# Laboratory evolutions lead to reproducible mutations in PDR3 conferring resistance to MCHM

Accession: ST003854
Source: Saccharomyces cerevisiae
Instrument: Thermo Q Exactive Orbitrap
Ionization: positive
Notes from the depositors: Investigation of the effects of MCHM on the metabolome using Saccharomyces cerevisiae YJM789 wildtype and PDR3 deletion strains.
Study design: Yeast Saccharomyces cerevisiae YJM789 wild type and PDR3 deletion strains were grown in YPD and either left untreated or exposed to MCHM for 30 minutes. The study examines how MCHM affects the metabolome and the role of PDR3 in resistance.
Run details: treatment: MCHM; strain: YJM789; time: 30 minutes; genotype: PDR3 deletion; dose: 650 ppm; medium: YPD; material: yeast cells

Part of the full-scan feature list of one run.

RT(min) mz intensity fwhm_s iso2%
1.94 327.167 2.1e6 4 -
1.94 251.114 2.1e6 3 -
1.94 260.124 1.3e6 4 -
1.94 357.177 1.2e6 3 -
1.94 322.143 1.1e6 3 -
1.94 277.122 7.5e5 2 -
1.94 289.151 7.5e5 5 -
1.94 608.302 7.2e5 2 -
1.94 336.311 7.0e5 38 -
1.94 333.177 6.5e5 6 -
1.94 291.145 6.5e5 3 -
1.94 584.268 5.1e5 2 -
1.94 419.214 3.2e5 4 -
1.94 368.145 3.2e5 8 -
1.94 458.224 3.1e5 4 -
1.94 288.119 2.0e5 3 -
1.94 144.102 1.7e5 34 -
1.94 100.040 1.3e5 5 -
1.95 372.188 2.1e6 3 -
1.95 187.108 1.5e6 4 -
1.95 320.146 1.3e6 5 -
1.95 278.658 1.3e6 3 -
1.95 381.175 1.1e6 3 -
1.95 334.161 7.9e5 11 -
1.95 367.159 4.6e5 6 -
1.95 228.007 2.9e5 3 -
1.95 369.298 2.3e5 14 -
1.95 351.176 1.7e5 6 -
1.96 215.127 2.3e6 4 -
1.96 471.233 2.3e6 3 -
1.96 134.058 2.0e6 3 -
1.96 155.082 1.3e6 4 -
1.96 464.216 1.3e6 3 -
1.96 475.177 5.5e5 3 -
1.96 476.235 5.3e5 3 -
1.96 499.117 5.1e5 3 -
1.96 70.029 5.0e5 8 -
1.96 242.150 4.9e5 4 -
1.96 452.211 4.0e5 6 -
1.96 331.209 3.6e5 7 -
1.96 377.203 2.9e5 4 -
1.96 127.087 2.8e5 5 -
1.96 389.203 2.2e5 5 -
1.96 128.107 1.7e5 31 -
1.98 304.162 2.0e6 3 -
1.98 365.106 1.6e6 4 -
1.98 240.052 9.6e5 3 -
1.98 360.150 7.6e5 3 -
1.98 391.182 6.9e5 4 -
1.98 528.279 6.0e5 3 -
1.98 150.076 6.0e5 6 -
1.98 219.539 5.1e5 3 -
1.98 405.198 4.2e5 5 -
1.98 331.190 3.2e5 86 -
1.98 232.066 3.0e5 3 -
1.98 415.162 2.7e5 3 -
1.98 447.209 2.6e5 3 -
1.98 60.082 2.2e5 11 -
1.98 124.040 2.1e5 36 -
1.98 162.087 2.1e5 3 -
1.98 98.072 1.4e5 13 -
1.98 89.070 1.3e5 7 -
1.99 204.098 2.3e6 4 -
1.99 198.053 1.9e6 4 -
1.99 499.251 1.9e6 3 -
1.99 531.278 1.2e6 5 -
1.99 527.283 1.1e6 4 -
1.99 259.108 1.1e6 5 -
1.99 125.000 1.0e6 5 -
1.99 184.074 8.6e5 5 -
1.99 683.372 7.0e5 3 -
1.99 616.294 5.1e5 2 -
1.99 58.066 4.9e5 6 -
1.99 444.245 4.5e5 7 -
1.99 270.106 4.2e5 4 -
1.99 64.527 4.1e5 5 -
1.99 82.053 3.8e5 9 -
1.99 167.093 3.5e5 4 -
1.99 83.050 2.9e5 30 -
1.99 549.264 2.3e5 6 -
1.99 173.021 2.3e5 4 -
1.99 264.145 2.3e5 3 -
1.99 239.149 2.2e5 37 -
1.99 457.241 1.9e5 8 -
1.99 215.103 1.9e5 5 -
1.99 243.102 1.7e5 6 -
1.99 361.208 1.5e5 6 -
2.00 371.709 2.4e6 3 -
2.00 296.066 1.6e6 6 -
2.00 742.410 1.3e6 3 -
2.00 347.193 1.3e6 4 -
2.00 537.195 9.1e5 3 -
2.00 473.166 8.4e5 3 -
2.00 170.045 8.4e5 3 -
2.00 465.207 7.7e5 3 -
2.00 110.522 7.4e5 5 -
2.00 227.064 5.7e5 5 -
2.00 574.130 5.5e5 3 -
2.00 62.061 4.4e5 3 -
2.00 206.080 4.0e5 5 -
2.00 83.072 4.0e5 21 -
2.00 495.256 1.3e5 4 -
2.02 239.114 2.3e6 3 -
2.02 276.156 1.5e6 3 -
2.02 450.199 1.5e6 3 -
2.02 198.085 1.3e6 3 -
2.02 445.241 1.1e6 2 -
2.02 83.059 1.0e6 18 -
2.02 400.219 9.9e5 7 -
2.02 169.097 8.5e5 3 -
2.02 644.326 7.9e5 3 -
2.02 514.262 7.8e5 4 -
2.02 735.331 7.4e5 5 -
2.02 70.066 6.6e5 12 -
2.02 501.268 6.2e5 4 -
2.02 113.071 4.5e5 4 -
2.02 141.114 1.3e5 20 -
2.02 72.045 1.2e5 10 -
2.03 267.109 1.7e6 6 -
2.03 275.135 1.0e6 3 -
2.03 104.107 9.1e5 10 -
2.03 491.210 7.1e5 2 -
2.03 148.054 1.4e5 9 -
2.03 372.347 1.1e5 23 -
2.04 677.323 1.0e6 3 -
2.04 298.101 9.7e5 3 -
2.04 377.149 9.6e5 3 -
2.04 328.175 9.1e5 4 -
2.04 223.075 7.2e5 4 -
2.04 510.218 6.4e5 4 -
2.04 402.199 5.7e5 3 -
2.04 416.178 5.6e5 2 -
2.04 431.213 5.4e5 3 -
2.04 231.098 4.2e5 4 -
2.04 570.289 4.2e5 3 -
2.04 416.214 3.9e5 6 -
2.04 418.193 3.1e5 5 -
2.04 282.118 2.7e5 9 -
2.04 311.091 2.5e5 3 -
2.04 419.177 2.0e5 6 -
2.04 100.076 1.7e5 27 -
2.04 122.082 1.5e5 6 -
2.04 292.151 1.5e5 6 -
2.04 404.214 1.4e5 9 -
2.04 63.045 1.3e5 26 -
2.04 103.070 1.2e5 25 -
2.04 390.199 1.1e5 6 -
2.06 253.093 2.4e6 3 -
2.06 519.241 2.2e6 4 -
2.06 585.288 2.0e6 4 -
2.06 519.206 1.2e6 3 -
2.06 189.087 8.1e5 4 -
2.06 495.218 7.9e5 3 -
2.06 333.177 4.2e5 5 -
2.06 293.148 3.6e5 3 -
2.06 380.337 3.4e5 26 -
2.06 113.518 3.2e5 41 -
2.06 246.109 3.1e5 3 -
2.06 268.176 2.5e5 37 -
2.06 545.257 2.4e5 5 -
2.06 287.135 1.9e5 8 -
2.06 463.204 1.8e5 4 -
2.06 127.051 1.5e5 4 -
2.06 230.248 1.4e5 22 -
2.06 397.220 1.3e5 18 -
2.06 424.363 9.8e4 22 -
2.07 319.162 2.3e6 3 -
2.07 306.130 1.7e6 9 -
2.07 361.172 9.0e5 6 -
2.07 556.273 7.6e5 4 -
2.07 173.056 7.1e5 4 -
2.07 347.156 5.2e5 7 -
2.07 245.077 3.9e5 3 -
2.07 343.173 3.1e5 4 -
2.07 726.379 3.0e5 3 -
2.07 117.103 1.2e5 22 -
2.08 318.130 1.8e6 4 -
2.08 431.225 1.8e6 3 -
2.08 584.305 1.8e6 3 -
2.08 388.183 1.8e6 4 -
2.08 310.114 1.6e6 6 -
2.08 234.098 1.3e6 5 -
2.08 365.113 1.0e6 3 -
2.08 606.286 5.6e5 3 -
2.08 592.784 5.0e5 4 -
2.08 558.289 3.6e5 6 -
2.08 90.092 2.0e5 37 -
2.08 348.140 1.8e5 3 -
2.08 304.300 1.1e5 20 -
2.08 448.204 1.0e5 7 -
2.10 359.156 1.8e6 3 -
2.10 376.183 1.7e6 3 -
2.10 267.172 1.6e6 39 -
2.10 501.231 8.0e5 3 -
2.10 331.162 5.4e5 11 -
2.10 260.053 3.6e5 9 -
2.10 364.342 3.2e5 37 -
2.10 450.256 2.6e5 3 -
2.10 381.187 1.4e5 7 -
2.10 90.977 1.1e5 12 -
